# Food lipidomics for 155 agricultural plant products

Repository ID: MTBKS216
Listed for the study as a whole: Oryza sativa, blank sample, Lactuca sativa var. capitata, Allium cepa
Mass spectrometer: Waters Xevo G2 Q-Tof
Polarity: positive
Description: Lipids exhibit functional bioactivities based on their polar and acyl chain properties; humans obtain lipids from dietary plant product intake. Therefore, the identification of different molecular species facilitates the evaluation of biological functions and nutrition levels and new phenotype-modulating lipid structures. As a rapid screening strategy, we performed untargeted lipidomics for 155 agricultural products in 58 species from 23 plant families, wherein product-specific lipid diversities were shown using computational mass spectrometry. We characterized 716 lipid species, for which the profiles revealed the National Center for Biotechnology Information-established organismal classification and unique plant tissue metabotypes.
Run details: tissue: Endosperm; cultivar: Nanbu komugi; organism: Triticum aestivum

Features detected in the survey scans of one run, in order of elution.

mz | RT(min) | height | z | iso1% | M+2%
190.957 | 12.66 | 1.8e3 | - | - | -
197.151 | 12.66 | 6.5e2 | - | - | -
207.161 | 12.66 | 5.9e2 | - | - | -
123.932 | 12.67 | 6.9e2 | - | - | -
195.124 | 12.67 | 1.1e3 | - | - | -
193.143 | 12.67 | 1.0e3 | 1 | 17 | 47
188.960 | 12.68 | 1.5e3 | - | - | -
155.107 | 12.68 | 9.4e2 | - | - | -
117.090 | 12.68 | 6.3e2 | - | - | -
129.103 | 12.68 | 1.8e3 | - | - | -
449.337 | 12.68 | 6.3e2 | - | - | -
139.047 | 12.68 | 7.2e2 | - | - | -
213.114 | 12.68 | 7.1e2 | - | - | -
151.099 | 12.69 | 7.7e2 | - | - | -
444.403 | 12.69 | 7.5e2 | - | - | -
393.287 | 12.69 | 6.8e2 | - | - | -
399.347 | 12.69 | 6.7e2 | - | - | -
413.270 | 12.70 | 9.3e2 | - | - | -
255.158 | 12.71 | 7.5e2 | - | - | -
269.175 | 12.71 | 6.1e2 | - | - | -
246.169 | 12.71 | 7.5e2 | - | - | -
101.058 | 12.71 | 9.8e2 | - | - | -
293.174 | 12.72 | 7.9e2 | - | - | -
237.174 | 12.72 | 7.3e2 | - | - | -
187.091 | 12.73 | 6.9e2 | - | - | -
205.083 | 12.73 | 6.4e2 | - | - | -
123.081 | 12.73 | 9.4e2 | - | - | -
103.114 | 12.73 | 7.3e2 | - | - | -
171.099 | 12.73 | 6.8e2 | - | - | -
167.106 | 12.74 | 6.1e2 | - | - | -
123.932 | 12.74 | 7.7e2 | - | - | -
237.169 | 12.75 | 5.9e2 | - | - | -
157.091 | 12.75 | 7.0e2 | - | - | -
241.213 | 12.75 | 6.4e2 | - | - | -
137.094 | 12.75 | 6.2e2 | - | - | -
139.047 | 12.76 | 6.8e2 | - | - | -
205.089 | 12.76 | 1.0e3 | - | - | -
151.096 | 12.76 | 8.0e2 | - | - | -
441.296 | 12.76 | 5.8e2 | - | - | -
167.106 | 12.77 | 7.9e2 | - | - | -
185.119 | 12.77 | 7.7e2 | - | - | -
193.146 | 12.77 | 1.1e3 | - | - | -
195.119 | 12.77 | 9.3e2 | - | - | -
413.265 | 12.77 | 9.0e2 | - | - | -
269.138 | 12.77 | 8.0e2 | - | - | -
427.378 | 12.77 | 6.5e2 | - | - | -
310.231 | 12.77 | 6.0e2 | - | - | -
187.134 | 12.78 | 6.8e2 | - | - | -
153.093 | 12.78 | 6.8e2 | - | - | -
190.961 | 12.78 | 1.2e3 | - | - | -
181.087 | 12.78 | 9.8e2 | - | - | -
253.179 | 12.78 | 7.5e2 | - | - | -
288.182 | 12.78 | 6.5e2 | - | - | -
231.123 | 12.78 | 6.1e2 | - | - | -
228.198 | 12.79 | 1.8e3 | - | - | -
229.146 | 12.79 | 9.1e2 | - | - | -
201.108 | 12.79 | 7.2e2 | - | - | -
269.241 | 12.79 | 6.4e2 | - | - | -
245.138 | 12.79 | 7.5e2 | - | - | -
102.089 | 12.80 | 6.5e2 | - | - | -
187.098 | 12.80 | 6.5e2 | - | - | -
246.166 | 12.80 | 6.4e2 | - | - | -
205.085 | 12.80 | 6.3e2 | - | - | -
213.105 | 12.81 | 7.2e2 | - | - | -
171.148 | 12.81 | 1.3e3 | - | - | -
129.103 | 12.81 | 1.2e3 | - | - | -
171.100 | 12.81 | 7.9e2 | - | - | -
392.294 | 12.81 | 7.2e2 | - | - | -
225.111 | 12.81 | 7.0e2 | - | - | -
283.153 | 12.81 | 6.4e2 | - | - | -
185.116 | 12.82 | 6.5e2 | - | - | -
211.133 | 12.82 | 1.2e3 | - | - | -
195.126 | 12.83 | 1.0e3 | - | - | -
241.143 | 12.83 | 6.1e2 | - | - | -
239.128 | 12.83 | 6.6e2 | - | - | -
123.083 | 12.83 | 5.9e2 | - | - | -
188.955 | 12.84 | 1.4e3 | - | - | -
139.112 | 12.84 | 7.0e2 | - | - | -
157.081 | 12.84 | 9.7e2 | - | - | -
311.191 | 12.84 | 9.4e2 | - | - | -
139.054 | 12.84 | 6.0e2 | - | - | -
213.112 | 12.85 | 8.8e2 | - | - | -
209.118 | 12.85 | 7.7e2 | - | - | -
371.314 | 12.85 | 7.6e2 | - | - | -
137.096 | 12.85 | 6.8e2 | - | - | -
246.172 | 12.85 | 6.4e2 | - | - | -
115.079 | 12.85 | 5.8e2 | - | - | -
195.138 | 12.85 | 9.8e2 | - | - | -
211.096 | 12.86 | 6.5e2 | - | - | -
153.090 | 12.86 | 6.1e2 | - | - | -
269.178 | 12.86 | 6.0e2 | - | - | -
141.093 | 12.86 | 6.3e2 | - | - | -
211.133 | 12.87 | 1.5e3 | - | - | -
239.123 | 12.87 | 7.2e2 | - | - | -
223.125 | 12.87 | 1.1e3 | - | - | -
167.104 | 12.87 | 6.6e2 | - | - | -
199.092 | 12.87 | 6.5e2 | - | - | -
101.061 | 12.87 | 5.8e2 | - | - | -
187.098 | 12.88 | 6.1e2 | - | - | -
279.161 | 12.88 | 1.3e3 | - | - | -
